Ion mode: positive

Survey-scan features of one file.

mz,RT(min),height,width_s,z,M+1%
186.952,5.34,3.0e1,4,-,-
169.980,5.34,1.2e1,6,-,-
209.152,5.35,4.3e1,4,-,-
137.099,5.35,3.9e1,3,-,-
801.155,5.35,3.0e1,4,-,-
815.136,5.36,6.6e1,6,-,-
195.136,5.37,3.5e1,4,-,-
112.021,5.38,1.6e1,24,-,-
102.019,5.38,1.5e1,4,-,-
818.177,5.39,1.7e1,3,-,-
520.194,5.41,4.2e1,6,-,-
186.957,5.41,2.7e1,11,-,-
891.495,5.44,1.6e1,3,-,-
113.969,5.45,5.6e1,43,-,-
891.255,5.45,2.4e1,5,-,-
491.090,5.46,6.2e1,3,-,-
112.023,5.46,1.7e1,5,-,-
110.022,5.46,1.3e1,4,-,-
859.139,5.46,1.2e1,3,-,-
186.958,5.47,3.0e1,5,-,-
509.119,5.48,4.5e1,3,-,-
130.009,5.48,1.9e1,3,-,-
681.112,5.48,1.5e1,3,-,-
179.065,5.48,1.3e1,5,-,-
128.954,5.49,4.4e1,10,-,-
744.158,5.50,5.6e1,3,-,-
102.020,5.50,1.5e1,3,-,-
331.068,5.51,7.4e1,3,-,-
177.056,5.51,2.1e1,4,-,-
112.960,5.51,1.7e1,7,-,-
714.146,5.53,7.4e1,5,-,-
711.143,5.53,6.2e1,3,-,-
775.151,5.53,4.5e1,4,-,-
891.016,5.53,1.8e1,3,-,-
692.162,5.54,4.7e1,2,-,-
736.163,5.54,2.4e1,3,-,-
119.053,5.54,1.4e1,4,-,-
1186.678,5.54,1.1e1,6,-,-
716.134,5.56,4.6e1,4,-,-
186.954,5.56,3.0e1,5,-,-
318.233,5.57,1.8e1,3,-,-
717.150,5.57,1.7e1,4,-,-
595.256,5.58,4.4e1,4,-,-
112.022,5.58,2.1e1,10,-,-
683.130,5.58,1.5e1,5,-,-
158.005,5.60,3.1e1,10,-,-
796.244,5.61,2.1e1,2,-,-
169.976,5.61,1.4e1,6,-,-
110.022,5.61,1.3e1,6,-,-
115.968,5.61,1.8e1,8,-,-
111.987,5.61,1.7e1,6,-,-
100.514,5.62,1.4e1,4,-,-
721.158,5.63,3.1e1,4,-,-
171.990,5.63,1.4e1,4,-,-
890.509,5.65,2.0e1,4,-,-
111.023,5.66,4.4e1,24,-,-
890.771,5.66,1.7e1,6,-,-
141.963,5.67,3.6e1,26,-,-
890.486,5.67,1.7e1,6,-,-
805.188,5.67,1.4e1,4,-,-
171.994,5.67,1.2e1,7,-,-
401.119,5.67,1.1e1,3,-,-
112.017,5.68,2.3e1,5,-,-
115.972,5.68,1.5e1,6,-,-
405.092,5.69,5.5e1,3,-,-
110.021,5.69,1.3e1,5,-,-
739.141,5.70,6.6e1,2,-,-
159.965,5.70,1.9e1,5,-,-
111.989,5.70,1.8e1,5,-,-
114.973,5.70,1.2e1,4,-,-
711.132,5.72,4.9e1,4,-,-
128.955,5.72,4.8e1,7,-,-
423.151,5.72,1.8e1,3,-,-
890.759,5.72,1.3e1,4,-,-
515.212,5.72,1.5e1,3,-,-
130.970,5.75,5.3e1,85,-,-
285.157,5.75,4.3e1,3,-,-
128.957,5.75,4.1e1,7,-,-
456.223,5.76,3.1e1,4,-,-
213.144,5.77,6.8e1,2,-,-
331.065,5.78,4.9e1,5,-,-
1051.714,5.78,2.5e1,5,-,-
659.150,5.79,3.2e1,5,-,-
1049.706,5.79,1.7e1,4,-,-
595.256,5.80,3.6e1,4,-,-
1571.890,5.81,6.2e1,3,-,-
891.006,5.81,2.3e1,5,-,-
847.159,5.81,1.3e1,4,-,-
1128.306,5.82,2.5e1,5,-,-
1130.204,5.83,2.0e1,4,-,-
219.100,5.83,6.1e1,4,-,-
873.777,5.83,1.8e1,4,-,-
113.969,5.86,6.8e1,93,-,-
141.961,5.86,4.5e1,9,-,-
579.112,5.86,3.1e1,3,-,-
110.024,5.87,1.3e1,6,-,-
329.970,5.89,5.0e1,4,-,-
130.015,5.89,1.4e1,4,-,-
139.041,5.89,6.9e1,4,-,-
237.953,5.89,6.1e1,5,-,-
775.159,5.89,5.6e1,3,-,-
1429.241,5.90,3.7e1,4,-,-
121.031,5.90,3.5e1,3,-,-
689.153,5.93,7.5e1,3,1,30
527.120,5.93,5.0e1,4,-,-
743.187,5.93,1.5e1,4,-,-
1571.879,5.94,2.3e1,4,-,-
687.149,5.98,5.1e1,3,-,-
685.132,5.98,3.1e1,3,-,-
745.146,5.98,2.9e1,3,-,-
211.130,6.00,5.1e1,4,-,-
130.969,6.00,5.8e1,15,-,-
186.958,6.00,3.7e1,3,-,-
112.020,6.00,2.7e1,27,-,-
130.015,6.01,2.2e1,3,-,-
367.083,6.01,1.6e1,3,-,-
143.962,6.01,1.3e1,3,-,-
469.080,6.04,6.5e1,4,-,-
102.018,6.04,2.1e1,18,-,-
631.118,6.05,4.4e1,3,-,-
698.119,6.05,3.2e1,4,-,-
353.071,6.06,5.0e1,6,-,-
141.962,6.06,3.6e1,6,-,-
112.023,6.06,1.8e1,5,-,-
681.122,6.07,2.0e1,3,-,-
997.209,6.07,1.8e1,2,-,-
660.146,6.08,5.6e1,5,-,-
527.127,6.09,5.4e1,3,-,-
331.063,6.09,4.6e1,6,-,-
128.955,6.09,4.6e1,6,-,-
761.142,6.09,4.1e1,4,-,-
331.071,6.10,6.3e1,4,-,-
671.155,6.11,7.6e1,4,-,-
711.138,6.11,2.8e1,5,-,-
793.197,6.11,2.7e1,3,-,-
100.512,6.11,1.4e1,13,-,-
629.092,6.11,4.8e1,3,-,-
672.147,6.11,3.5e1,3,-,-
115.965,6.11,1.5e1,8,-,-
145.935,6.13,1.6e1,4,-,-
149.956,6.13,1.1e1,6,-,-
818.189,6.14,1.3e1,4,-,-
639.128,6.15,1.3e1,5,-,-
211.128,6.16,5.0e1,8,-,-
128.956,6.17,5.5e1,8,-,-
186.954,6.19,3.6e1,13,-,-
159.959,6.19,1.4e1,2,-,-
155.001,6.19,1.3e1,4,-,-
660.162,6.22,2.0e1,3,-,-
102.022,6.22,1.7e1,7,-,-
802.166,6.22,1.4e1,4,-,-
115.973,6.22,1.3e1,5,-,-
659.150,6.23,5.5e1,3,-,-
171.995,6.23,1.7e1,5,-,-
342.296,6.24,3.6e1,4,-,-
115.080,6.24,3.1e1,3,-,-
141.962,6.26,3.4e1,7,-,-
114.974,6.26,1.7e1,3,-,-
111.989,6.28,2.2e1,12,-,-
331.064,6.29,6.0e1,4,-,-
510.117,6.29,1.9e1,4,-,-
169.975,6.30,1.4e1,11,-,-
128.952,6.31,5.1e1,5,-,-
400.188,6.32,2.1e1,4,-,-
413.119,6.32,1.4e1,4,-,-
257.222,6.33,6.4e1,2,-,-
613.116,6.33,5.2e1,4,-,-
714.236,6.33,5.0e1,3,1,55
847.187,6.33,3.0e1,3,-,-
283.239,6.33,2.7e1,3,-,-
612.134,6.33,2.4e1,3,-,-
1048.311,6.33,1.9e1,2,-,-
1123.204,6.34,1.1e1,4,-,-
515.093,6.35,2.4e1,4,-,-
130.012,6.35,2.4e1,5,-,-
102.016,6.35,2.0e1,5,-,-
100.512,6.35,1.3e1,7,-,-
447.199,6.37,5.7e1,3,-,-
112.020,6.37,2.6e1,6,-,-
478.122,6.38,5.7e1,3,-,-
866.209,6.39,1.8e1,4,-,-
1579.308,6.40,6.9e1,2,1,88
817.132,6.40,6.7e1,3,-,-
556.122,6.40,5.6e1,4,-,-
177.057,6.40,4.0e1,3,-,-
1581.347,6.40,2.9e1,3,-,-
743.148,6.40,2.8e1,3,-,-
809.193,6.40,1.8e1,5,-,-
778.164,6.41,7.3e1,3,1,56
141.961,6.42,4.4e1,7,-,-
555.114,6.42,1.8e1,3,-,-
819.154,6.42,1.1e1,5,-,-
171.992,6.43,1.2e1,6,-,-
186.957,6.44,4.3e1,12,-,-
112.019,6.44,2.8e1,10,-,-
729.145,6.46,6.9e1,3,-,-
158.008,6.47,2.8e1,4,-,-
639.150,6.47,1.7e1,5,-,-
405.097,6.49,4.4e1,4,-,-
493.111,6.49,1.2e1,5,-,-
